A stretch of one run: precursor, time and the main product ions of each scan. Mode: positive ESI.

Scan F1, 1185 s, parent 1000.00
Top [above 70% of base peak]: [69.0698, 81.0697, 83.0853, 84.0806, 95.0853]
High [30-70%]: [55.0544, 57.0701, 58.0653, 67.0542, 70.0651, 71.0854, 87.0038, 97.1009, 109.1009, 111.1165, 113.9633, 344.3512]
Mid [10-30%]: [72.9370, 93.0364, 98.9838, 121.1007, 123.1163]

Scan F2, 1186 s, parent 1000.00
Top [above 70% of base peak]: [69.0699, 81.0697, 83.0854, 95.0854]
High [30-70%]: [57.0701, 58.0653, 67.0543, 70.0651, 71.0855, 84.0806, 87.0039, 97.1010, 109.1010, 111.1165, 113.9634]
Mid [10-30%]: [55.0545, 85.1010, 93.0364, 98.9839, 121.1008, 123.1164, 344.3516]

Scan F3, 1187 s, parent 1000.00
Top [above 70% of base peak]: [69.0699, 81.0697, 95.0854]
High [30-70%]: [57.0701, 67.0543, 70.0651, 71.0855, 83.0854, 84.0806, 87.0039, 97.1010, 109.1010, 113.9634]
Mid [10-30%]: [53.0025, 55.0545, 58.0653, 85.1010, 93.0364, 98.9839, 111.1165, 121.1008, 123.1164]

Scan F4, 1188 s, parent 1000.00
Top [above 70% of base peak]: [69.0699, 81.0697, 83.0853, 95.0853]
High [30-70%]: [57.0701, 67.0543, 70.0651, 71.0855, 84.0806, 87.0038, 93.0364, 97.1009, 109.1009, 111.1165, 113.9634]
Mid [10-30%]: [55.0544, 58.0653, 85.1009, 88.0755, 98.9839, 121.1008, 123.1164]

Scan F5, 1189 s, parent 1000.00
Top [above 70% of base peak]: [69.0699, 81.0697, 83.0854, 95.0853]
High [30-70%]: [55.0545, 57.0701, 58.0653, 67.0543, 70.0651, 71.0855, 84.0806, 87.0039, 97.1010, 109.1009, 113.9634]
Mid [10-30%]: [85.1010, 88.0755, 93.0364, 98.9839, 111.1165, 121.1008, 123.1164]

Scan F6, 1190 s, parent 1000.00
Top [above 70% of base peak]: [69.0699, 81.0698, 95.0854]
High [30-70%]: [57.0701, 67.0543, 70.0651, 71.0855, 83.0854, 84.0807, 87.0039, 97.1010, 109.1010, 111.1166, 113.9635]
Mid [10-30%]: [55.0545, 58.0653, 75.0260, 85.1010, 93.0365, 98.9840, 121.1009, 123.1165]

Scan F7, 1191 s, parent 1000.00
Top [above 70% of base peak]: [69.0699, 81.0698, 83.0854, 95.0854]
High [30-70%]: [57.0701, 67.0543, 70.0651, 71.0855, 84.0806, 87.0039, 93.0365, 97.1010, 109.1010, 113.9634]
Mid [10-30%]: [53.0025, 55.0545, 58.0653, 75.0260, 85.1010, 98.9839, 111.1166, 121.1008]

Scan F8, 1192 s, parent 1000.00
Top [above 70% of base peak]: [69.0698, 81.0697, 84.0806, 87.0038, 95.0853]
High [30-70%]: [57.0701, 58.0653, 67.0542, 70.0651, 71.0854, 83.0853, 88.0754, 97.1009, 109.1009, 113.9633]
Mid [10-30%]: [53.0024, 55.0544, 72.9370, 85.1009, 111.1164, 113.1069, 123.1163]

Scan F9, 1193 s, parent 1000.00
Top [above 70% of base peak]: [69.0699, 81.0697, 84.0806, 95.0853]
High [30-70%]: [57.0701, 58.0653, 67.0543, 70.0651, 71.0855, 83.0853, 87.0038, 97.1010, 109.1009, 113.9634]
Mid [10-30%]: [55.0545, 72.9371, 85.1010, 93.0364, 111.1165, 113.1070, 121.1008, 123.1164]

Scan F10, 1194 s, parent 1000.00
Top [above 70% of base peak]: [69.0699, 81.0697, 84.0806, 95.0854]
High [30-70%]: [57.0701, 58.0653, 67.0543, 70.0651, 71.0855, 83.0854, 87.0038, 97.1010, 109.1009, 113.9634]
Mid [10-30%]: [53.0025, 55.0545, 85.1009, 88.0754, 93.0696, 111.1165, 121.1007, 123.1164]

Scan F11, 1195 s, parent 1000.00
Top [above 70% of base peak]: [69.0699, 81.0697, 83.0853, 84.0806, 95.0853]
High [30-70%]: [55.0544, 57.0701, 67.0542, 70.0651, 71.0855, 87.0038, 97.1009, 109.1009, 111.1165, 113.9634]
Mid [10-30%]: [53.0024, 58.0653, 85.1009, 88.0755, 93.0364, 121.1007, 123.1164]

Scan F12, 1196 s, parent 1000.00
Top [above 70% of base peak]: [69.0699, 81.0697, 84.0806, 95.0853]
High [30-70%]: [55.0545, 57.0701, 58.0653, 67.0543, 70.0651, 71.0855, 83.0854, 87.0039, 97.1010, 109.1010, 111.1165, 113.9634]
Mid [10-30%]: [72.9371, 85.1009, 93.0364, 98.9839, 121.1008, 123.1164]

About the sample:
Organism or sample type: Actinokineospora sp. EG49
Acquired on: Q Exactive
Method: Q Exactive
Strain: EG49
Project: Actinokineospora EG49 elicitation
Tags: Entire dataset
Repository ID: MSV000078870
